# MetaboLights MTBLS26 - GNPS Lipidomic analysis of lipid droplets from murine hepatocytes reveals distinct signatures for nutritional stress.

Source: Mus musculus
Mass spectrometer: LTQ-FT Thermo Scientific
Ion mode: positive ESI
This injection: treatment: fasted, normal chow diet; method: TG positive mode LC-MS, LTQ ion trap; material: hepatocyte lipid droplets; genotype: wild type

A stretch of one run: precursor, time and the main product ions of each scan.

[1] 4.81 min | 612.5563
**s, 30-100%** 357.090; 354.960; 355.992
**m, 5-30%** 339.354; 341.366; 577.470; 544.583; 313.254; 281.060; 283.012

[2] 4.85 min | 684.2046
**s, 30-100%** 428.974; 341.072
**m, 5-30%** 355.082
**w, 0-5%** 383.314; 445.236; 267.086; 410.199; 615.834; 221.197; 409.426

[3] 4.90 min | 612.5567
**s, 30-100%** 356.972; 355.008
**m, 5-30%** 356.031; 339.282; 341.296; 577.485; 595.393; 221.148; 269.041
**w, 0-5%** 313.212

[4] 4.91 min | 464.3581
**s, 30-100%** 171.121
**m, 5-30%** 446.529; 447.052

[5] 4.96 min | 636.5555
**s, 30-100%** 601.492; 619.509
**m, 5-30%** 184.119; 339.186; 567.829; 337.348; 413.197; 569.076; 618.280; 495.407

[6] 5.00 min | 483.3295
**s, 30-100%** 465.133; 342.239
**m, 5-30%** 466.148; 414.756
**w, 0-5%** 346.941; 367.216

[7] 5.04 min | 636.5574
**s, 30-100%** 601.495; 619.476; 184.223
**m, 5-30%** 495.495; 568.176; 365.730; 590.679; 450.952; 604.431; 339.202

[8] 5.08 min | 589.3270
**s, 30-100%** 520.661; 571.418
**m, 5-30%** 521.213; 479.502; 531.319; 529.187; 542.913; 433.313; 437.311; 351.873

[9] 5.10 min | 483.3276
**s, 30-100%** 465.127; 342.372
**m, 5-30%** 414.737; 466.217; 425.011
**w, 0-5%** 341.207; 233.108; 347.081

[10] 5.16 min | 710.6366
**s, 30-100%** 437.202; 411.177; 577.691; 439.459; 693.104
**m, 5-30%** 549.232; 465.500; 700.808; 693.621; 692.549

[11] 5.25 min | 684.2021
**s, 30-100%** 428.946; 341.073
**m, 5-30%** 355.115; 266.860
**w, 0-5%** 666.854; 281.303; 409.472; 615.832; 548.046; 445.102

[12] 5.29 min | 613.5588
**s, 30-100%** 358.031; 356.007; 356.978; 355.012
**m, 5-30%** 313.271; 544.966; 282.022; 568.238; 494.323; 373.141

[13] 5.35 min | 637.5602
**s, 30-100%** 581.109
**m, 5-30%** 620.642; 568.982; 602.544; 501.210; 628.151; 366.423
**w, 0-5%** 338.739; 525.276; 477.228

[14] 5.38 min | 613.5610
**s, 30-100%** 357.950; 357.007; 356.161
**m, 5-30%** 544.962; 355.062; 596.261; 340.238; 370.956; 221.136; 373.929

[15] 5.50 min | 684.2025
**s, 30-100%** 428.923
**m, 5-30%** 341.068; 355.087; 638.300
**w, 0-5%** 281.162; 267.082; 221.148; 409.412; 284.831; 508.785

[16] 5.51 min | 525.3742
**s, 30-100%** 507.327
**m, 5-30%** 184.074; 469.039; 388.919; 185.116; 456.846
**w, 0-5%** 480.408; 506.293; 516.455

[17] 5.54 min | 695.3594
**s, 30-100%** 626.695; 421.358; 397.419; 575.470; 577.540
**m, 5-30%** 578.094; 307.318; 548.222; 627.225; 519.958

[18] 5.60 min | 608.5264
**s, 30-100%** 591.293; 590.348; 184.118
**m, 5-30%** 573.572; 540.027; 467.544; 562.090; 472.771; 261.227; 572.910

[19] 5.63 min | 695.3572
**s, 30-100%** 558.904; 627.187; 421.314; 561.549; 603.174; 576.535
**m, 5-30%** 672.502; 626.639; 422.906; 575.598

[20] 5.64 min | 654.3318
**s, 30-100%** 637.318; 355.264; 465.377
**m, 5-30%** 493.364; 517.947; 568.640; 479.587; 596.139; 586.324; 383.230

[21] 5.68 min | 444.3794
**s, 30-100%** 427.229; 376.818; 426.449; 376.295; 409.275
**m, 5-30%** 386.359; 398.193; 371.380; 359.265; 361.960

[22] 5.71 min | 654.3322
**s, 30-100%** 637.199
**m, 5-30%** 355.316; 381.075; 586.241; 465.459; 362.318; 504.135; 339.236; 379.319; 569.233

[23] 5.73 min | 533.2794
**s, 30-100%** 464.681; 434.320; 515.503
**m, 5-30%** 433.242; 465.217; 325.325; 488.556; 516.370; 303.136; 177.059

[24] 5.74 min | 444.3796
**s, 30-100%** 311.246; 427.241; 375.967; 376.894
**m, 5-30%** 386.236; 188.070; 307.951; 217.127; 309.044; 385.057

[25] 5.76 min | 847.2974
**s, 30-100%** 573.435; 829.799; 549.545; 575.491
**m, 5-30%** 811.627; 778.724; 547.365; 694.137; 601.634; 779.315

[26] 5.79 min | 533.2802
**s, 30-100%** 533.279
**m, 5-30%** 464.802; 433.123
**w, 0-5%** 488.280; 514.445; 397.104; 489.469; 398.087; 497.555; 406.229

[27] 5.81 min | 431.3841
**s, 30-100%** 244.104; 362.690; 228.217; 175.017; 173.104
**m, 5-30%** 343.014; 294.895; 163.201; 227.027; 209.169

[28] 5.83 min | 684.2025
**s, 30-100%** 428.954
**m, 5-30%** 340.988; 355.095; 444.913
**w, 0-5%** 615.762; 281.212; 221.261; 267.085; 295.116

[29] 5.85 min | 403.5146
**s, 30-100%** 334.846; 385.165; 335.873
**m, 5-30%** 329.027; 284.229; 266.927; 317.972; 345.369; 190.081; 367.382

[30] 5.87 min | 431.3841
**s, 30-100%** 243.863; 362.704; 175.023; 228.134
**m, 5-30%** 173.111; 343.024; 163.134; 226.203; 227.021; 209.198

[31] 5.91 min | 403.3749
**s, 30-100%** 334.919; 267.049; 385.310
**m, 5-30%** 284.318; 190.119; 276.994; 259.176; 229.165; 328.394; 344.992

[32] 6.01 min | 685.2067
**s, 30-100%** 429.970; 429.011; 342.063
**m, 5-30%** 411.375; 341.061; 439.329; 355.051; 356.041; 617.057; 551.499

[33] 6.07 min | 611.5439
**s, 30-100%** 356.016; 355.023
**m, 5-30%** 266.954; 282.070; 372.036; 594.123; 281.127
**w, 0-5%** 371.077; 576.549; 578.085

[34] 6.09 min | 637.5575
**s, 30-100%** 602.539; 568.710; 620.479
**m, 5-30%** 569.264; 511.051; 184.226; 500.778; 339.410; 569.773; 511.683

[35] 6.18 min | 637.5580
**s, 30-100%** 602.437; 568.863; 620.563; 339.264
**m, 5-30%** 340.226; 570.010; 619.634; 500.721; 591.864; 574.676

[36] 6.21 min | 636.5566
**s, 30-100%** 601.483; 619.191
**m, 5-30%** 567.968; 337.330; 568.875; 339.282; 500.725; 499.992; 619.767; 618.553

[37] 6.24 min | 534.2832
**s, 30-100%** 465.776; 321.048; 487.724; 516.816; 433.233; 179.232
**m, 5-30%** 460.864; 517.407; 320.231; 473.769

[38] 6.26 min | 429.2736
**s, 30-100%** 173.030; 340.937
**m, 5-30%** 371.189; 132.085; 114.996; 156.047
**w, 0-5%** 360.878; 302.955; 411.234

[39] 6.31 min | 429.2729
**s, 30-100%** 173.010; 340.972
**m, 5-30%** 371.206; 115.046; 132.112; 156.003; 358.650
**w, 0-5%** 360.765; 411.321; 302.878

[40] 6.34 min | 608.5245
**s, 30-100%** 591.332; 573.503
**m, 5-30%** 590.736; 540.021; 472.903; 472.226; 540.727
**w, 0-5%** 527.324; 311.309

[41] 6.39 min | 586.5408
**s, 30-100%** 313.227; 467.339; 453.296; 518.095; 397.300
**m, 5-30%** 341.115; 450.004; 369.185; 439.159; 551.363

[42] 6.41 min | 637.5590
**s, 30-100%** 620.486; 602.497; 568.715; 569.258; 339.301
**m, 5-30%** 423.235; 577.400; 500.960; 554.597; 576.589

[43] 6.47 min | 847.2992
**s, 30-100%** 573.513; 829.627; 575.540
**m, 5-30%** 779.281; 549.238; 778.748; 811.916; 549.861; 547.548; 691.872

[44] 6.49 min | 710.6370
**s, 30-100%** 437.300; 439.383; 577.489; 411.387; 642.763
**m, 5-30%** 549.218; 693.558; 549.727; 465.229; 642.100

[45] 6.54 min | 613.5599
**s, 30-100%** 357.046; 358.095; 356.016
**m, 5-30%** 544.966; 595.925; 354.910; 313.246; 224.085; 477.120; 373.126

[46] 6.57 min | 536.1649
**s, 30-100%** 518.790; 280.979; 502.881
**w, 0-5%** 467.816; 415.073

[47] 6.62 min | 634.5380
**s, 30-100%** 617.479; 599.452
**m, 5-30%** 565.853; 566.916; 497.740; 566.400; 420.679; 614.819
**w, 0-5%** 552.128; 337.406

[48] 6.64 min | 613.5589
**s, 30-100%** 357.126; 358.144; 355.988; 355.037; 544.725
**m, 5-30%** 339.309; 595.767; 340.131; 222.283; 268.100

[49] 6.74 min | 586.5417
**s, 30-100%** 313.189; 569.039; 410.754; 517.881
**m, 5-30%** 439.532; 341.274; 449.654; 518.766; 327.140; 285.130

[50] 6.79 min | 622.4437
**s, 30-100%** 439.275
**m, 5-30%** 184.128; 487.835; 185.098; 424.223; 327.150; 555.826; 556.659
**w, 0-5%** 491.714; 295.161

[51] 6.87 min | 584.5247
**s, 30-100%** 567.279; 313.249; 515.845
**m, 5-30%** 216.914; 456.780; 451.445; 310.856; 449.088; 257.044; 285.227

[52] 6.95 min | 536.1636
**s, 30-100%** 518.809; 280.995; 502.847
**w, 0-5%** 467.793

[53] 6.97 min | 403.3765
**s, 30-100%** 334.829; 385.208
**m, 5-30%** 266.896; 329.057; 276.808; 265.996; 190.051; 321.006; 386.048; 216.950

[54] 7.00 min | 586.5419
**s, 30-100%** 313.216; 518.560; 467.294
**m, 5-30%** 459.560; 341.281; 439.366; 397.317; 357.045; 542.057; 527.235

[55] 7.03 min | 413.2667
**s, 30-100%** 301.192
**m, 5-30%** 344.831; 395.263; 188.961; 171.073; 369.090
**w, 0-5%** 277.015; 269.056; 286.912; 273.003

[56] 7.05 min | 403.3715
**s, 30-100%** 334.894
**m, 5-30%** 385.005; 284.233; 357.268; 266.957; 190.018; 187.851; 328.660; 283.285; 386.157

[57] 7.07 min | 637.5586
**s, 30-100%** 568.737; 602.593; 620.325; 522.090
**m, 5-30%** 340.324; 476.504; 247.228; 574.677; 364.146; 569.323

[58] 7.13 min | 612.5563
**s, 30-100%** 356.966; 354.955; 355.969
**m, 5-30%** 313.222; 341.241; 577.430; 339.271; 373.008; 594.786; 221.137

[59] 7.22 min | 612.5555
**s, 30-100%** 357.021; 354.949; 355.981
**m, 5-30%** 339.169; 595.215; 313.212; 267.065; 341.204; 543.932; 283.142

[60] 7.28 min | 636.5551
**s, 30-100%** 619.049; 601.373; 601.875; 339.266; 619.610; 337.354
**m, 5-30%** 568.858; 618.364; 365.407; 608.783

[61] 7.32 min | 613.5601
**s, 30-100%** 358.067; 357.037; 355.937
**m, 5-30%** 544.911; 340.340; 355.130; 313.226; 282.154; 268.987; 221.199

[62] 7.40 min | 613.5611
**s, 30-100%** 357.079; 358.062; 356.061; 354.998; 544.909
**m, 5-30%** 342.410; 596.261; 267.919; 340.236; 372.302

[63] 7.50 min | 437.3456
**s, 30-100%** 391.977
**m, 5-30%** 368.874; 381.304; 391.065
**w, 0-5%** 300.894; 419.087; 401.076; 354.813

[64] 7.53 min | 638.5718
**s, 30-100%** 341.316; 365.319; 621.437; 603.547
**m, 5-30%** 339.198; 449.350; 580.007; 570.840; 620.555; 367.114

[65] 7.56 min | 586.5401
**s, 30-100%** 313.242; 439.445
**m, 5-30%** 517.948; 467.454; 369.272; 425.419; 453.422; 459.927; 285.316; 569.048

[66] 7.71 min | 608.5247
**s, 30-100%** 591.262; 573.549
**m, 5-30%** 540.964; 539.653; 477.135; 472.729; 309.360; 337.370; 500.777; 472.056

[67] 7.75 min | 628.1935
**s, 30-100%** 355.213; 327.162
**m, 5-30%** 609.559; 559.758; 593.181; 465.391; 610.541; 467.278; 558.961; 581.864

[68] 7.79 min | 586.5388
**s, 30-100%** 313.262; 453.346; 467.492
**m, 5-30%** 425.250; 451.355; 439.375; 518.910; 397.446; 542.635; 539.860

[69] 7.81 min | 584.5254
**s, 30-100%** 567.023; 311.300
**m, 5-30%** 516.656; 526.907; 515.737; 425.280; 285.087; 467.313; 567.584; 313.185

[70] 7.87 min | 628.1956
**s, 30-100%** 355.280; 559.721
**m, 5-30%** 467.408; 491.896; 341.414; 610.467; 327.096; 439.529; 581.912; 438.179

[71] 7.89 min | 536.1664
**s, 30-100%** 518.766; 280.980; 502.832
**m, 5-30%** 467.836
**w, 0-5%** 298.862; 517.947; 450.775

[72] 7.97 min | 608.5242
**s, 30-100%** 591.223; 573.517
**m, 5-30%** 540.576; 472.757; 539.892; 593.111; 550.369; 337.075; 475.401; 365.231

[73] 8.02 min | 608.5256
**s, 30-100%** 591.273; 472.772
**m, 5-30%** 540.779; 590.453; 573.282; 539.904; 550.337; 311.191; 309.366; 471.473

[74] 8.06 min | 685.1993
**s, 30-100%** 429.977; 429.028
**m, 5-30%** 411.245; 341.038; 342.073; 356.092; 616.772; 355.037; 439.387; 220.953

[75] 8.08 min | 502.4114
**s, 30-100%** 467.310
**m, 5-30%** 484.848; 229.150; 313.262; 434.878; 433.781
**w, 0-5%** 288.974; 355.276; 341.319; 366.738

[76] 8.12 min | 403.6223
**s, 30-100%** 334.874; 385.372
**m, 5-30%** 329.137; 266.945; 357.088; 335.803; 344.073; 345.013; 367.092; 386.805

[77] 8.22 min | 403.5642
**s, 30-100%** 334.747; 385.286
**m, 5-30%** 335.890; 329.031; 344.890; 267.019; 265.843; 237.202; 384.738; 367.358

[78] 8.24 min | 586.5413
**s, 30-100%** 313.187; 467.567; 439.405; 453.483; 425.451; 517.816; 449.963
**m, 5-30%** 568.895; 341.267; 392.134

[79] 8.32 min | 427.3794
**s, 30-100%** 268.905; 287.081; 129.141
**m, 5-30%** 358.930; 111.138; 409.312; 290.997; 380.840; 185.090; 315.005

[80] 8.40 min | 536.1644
**s, 30-100%** 518.817; 281.033; 502.877
**w, 0-5%** 518.279; 298.868

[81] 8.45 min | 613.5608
**s, 30-100%** 356.962; 358.099; 356.050; 354.986; 544.776
**m, 5-30%** 578.430; 283.154; 372.904; 281.102; 476.771

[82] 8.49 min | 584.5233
**s, 30-100%** 567.351
**m, 5-30%** 409.343; 516.731; 465.448; 313.381; 311.238; 395.142; 285.323; 449.053
**w, 0-5%** 500.909

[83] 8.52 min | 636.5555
**s, 30-100%** 601.551; 619.391; 337.220
**m, 5-30%** 339.012; 568.845; 567.718; 365.354; 590.183; 286.038; 547.770

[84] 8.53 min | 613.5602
**s, 30-100%** 357.020; 356.098; 358.069; 355.091; 544.772
**m, 5-30%** 545.797; 266.982; 284.237; 595.571; 342.345

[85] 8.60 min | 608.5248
**s, 30-100%** 591.241; 540.847
**m, 5-30%** 573.581; 539.859; 590.505; 562.034; 472.928; 572.941; 311.181; 471.767

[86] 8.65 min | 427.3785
**s, 30-100%** 268.964; 129.173; 287.091
**m, 5-30%** 358.875; 409.227; 290.890
**w, 0-5%** 382.877; 314.886; 251.215; 185.229

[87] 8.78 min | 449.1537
**s, 30-100%** 235.991
**m, 5-30%** 380.802; 433.024; 403.235; 235.035; 312.909; 323.032; 431.130
**w, 0-5%** 431.761; 363.994

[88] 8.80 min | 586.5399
**s, 30-100%** 313.197; 517.882
**m, 5-30%** 568.983; 425.375; 518.804; 453.411; 397.417; 341.263; 439.406; 539.773

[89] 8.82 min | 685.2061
**s, 30-100%** 429.970; 429.032
**m, 5-30%** 411.407; 341.123; 342.017; 616.863; 356.121; 548.865; 551.303; 616.271

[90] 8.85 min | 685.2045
**s, 30-100%** 429.948; 429.035; 341.077
**m, 5-30%** 341.981; 411.255; 356.030; 355.131; 281.012; 548.753; 439.370

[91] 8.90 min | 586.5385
**s, 30-100%** 313.246; 439.418; 569.300
**m, 5-30%** 453.357; 341.240; 517.908; 411.160; 449.797; 460.045; 518.684

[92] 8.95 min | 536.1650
**s, 30-100%** 518.777; 280.995; 502.829
**w, 0-5%** 467.799; 221.074; 298.845

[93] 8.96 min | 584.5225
**s, 30-100%** 549.405; 567.349; 515.892; 285.110; 516.810
**m, 5-30%** 566.828; 437.282; 566.143; 408.414; 430.235

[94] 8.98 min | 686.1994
**s, 30-100%** 431.079; 343.073; 428.997
**m, 5-30%** 429.966; 412.291; 342.201; 357.051; 341.120; 355.113; 356.156

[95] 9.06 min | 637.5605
**s, 30-100%** 568.731; 602.592; 620.472; 500.834
**m, 5-30%** 502.152; 486.926; 569.717; 365.231; 601.311; 342.411

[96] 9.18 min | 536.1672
**s, 30-100%** 518.756; 281.032; 502.860
**w, 0-5%** 519.322; 298.776; 467.874; 221.217; 517.513; 399.989

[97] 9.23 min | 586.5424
**s, 30-100%** 313.127; 467.491
**m, 5-30%** 518.297; 551.579; 576.993; 569.226; 453.222; 284.948; 341.315; 312.091

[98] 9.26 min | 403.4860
**s, 30-100%** 334.978
**m, 5-30%** 189.988; 276.939; 267.004; 385.401; 284.260; 342.995; 193.194; 318.819; 335.912

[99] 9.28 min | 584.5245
**s, 30-100%** 311.232; 567.112; 516.947
**m, 5-30%** 458.746; 567.726; 285.235; 416.047; 339.353; 313.226; 499.229

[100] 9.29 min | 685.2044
**s, 30-100%** 430.032; 429.018
**m, 5-30%** 342.009; 341.052; 356.054; 411.347; 355.158; 439.355; 616.739; 548.891

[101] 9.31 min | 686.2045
**s, 30-100%** 431.055
**m, 5-30%** 428.725; 429.991; 343.108; 617.811; 340.974; 357.199; 356.095; 342.033; 429.270

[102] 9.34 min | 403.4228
**s, 30-100%** 334.890
**m, 5-30%** 385.095; 267.088; 345.185; 356.930; 189.902; 265.771; 328.902; 315.233
**w, 0-5%** 317.998

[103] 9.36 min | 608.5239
**s, 30-100%** 591.312; 573.275; 540.672
**m, 5-30%** 539.890; 590.465; 472.806; 550.868; 441.364; 184.184
**w, 0-5%** 489.423

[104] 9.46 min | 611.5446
**s, 30-100%** 356.012; 354.994
**m, 5-30%** 266.978; 281.093; 221.204; 576.342; 282.087; 371.980
**w, 0-5%** 415.923; 594.670

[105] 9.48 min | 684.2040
**s, 30-100%** 428.983; 340.976
**m, 5-30%** 355.090
**w, 0-5%** 267.051; 615.819; 221.208; 666.768; 409.317; 207.108; 444.938

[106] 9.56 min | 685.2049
**s, 30-100%** 430.016; 428.961
**m, 5-30%** 342.046; 341.064; 411.288; 616.670; 356.066; 355.041; 439.455; 504.005

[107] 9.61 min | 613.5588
**s, 30-100%** 358.033; 356.057; 357.048; 544.830; 355.126
**m, 5-30%** 596.104; 578.571; 313.298; 528.893; 545.964

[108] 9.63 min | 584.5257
**s, 30-100%** 567.130; 311.157; 423.009; 447.770; 549.379
**m, 5-30%** 498.895; 465.502; 516.959; 482.491; 523.765

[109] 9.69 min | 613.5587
**s, 30-100%** 357.984; 356.047; 357.099; 544.783
**m, 5-30%** 596.139; 355.181; 578.435; 476.880; 372.854; 340.340

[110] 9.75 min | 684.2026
**s, 30-100%** 428.953; 341.040
**m, 5-30%** 355.130
**w, 0-5%** 267.096; 494.512; 358.354; 384.231; 324.956; 615.612; 550.479

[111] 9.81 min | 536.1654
**s, 30-100%** 518.766; 281.010; 502.903
**w, 0-5%** 298.751; 467.996

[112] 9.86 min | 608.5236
**s, 30-100%** 591.179; 573.306
**m, 5-30%** 539.792; 540.682; 472.723; 472.043; 598.814; 550.598; 548.586; 590.134

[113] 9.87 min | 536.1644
**s, 30-100%** 518.754; 280.989; 502.835
**w, 0-5%** 298.261; 221.219; 298.849; 296.983; 467.916

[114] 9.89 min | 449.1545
**s, 30-100%** 236.024
**m, 5-30%** 380.935; 312.972; 433.071; 430.388
**w, 0-5%** 431.339; 433.746; 289.738; 339.265; 332.902

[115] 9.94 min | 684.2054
**s, 30-100%** 428.940
**m, 5-30%** 341.046; 355.128
**w, 0-5%** 444.830; 384.452; 221.233; 266.871; 488.882; 666.714; 383.290

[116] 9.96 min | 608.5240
**s, 30-100%** 591.309; 540.723; 539.781
**m, 5-30%** 573.559; 319.344; 472.733; 337.378; 590.465; 423.319; 458.038

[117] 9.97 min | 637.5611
**s, 30-100%** 568.708; 620.549; 602.428; 500.905
**m, 5-30%** 500.355; 574.410; 618.178; 570.598; 551.953; 502.037

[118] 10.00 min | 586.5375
**s, 30-100%** 313.234; 518.664; 517.816
**m, 5-30%** 569.149; 439.343; 453.360; 341.283; 467.277; 397.460; 425.414
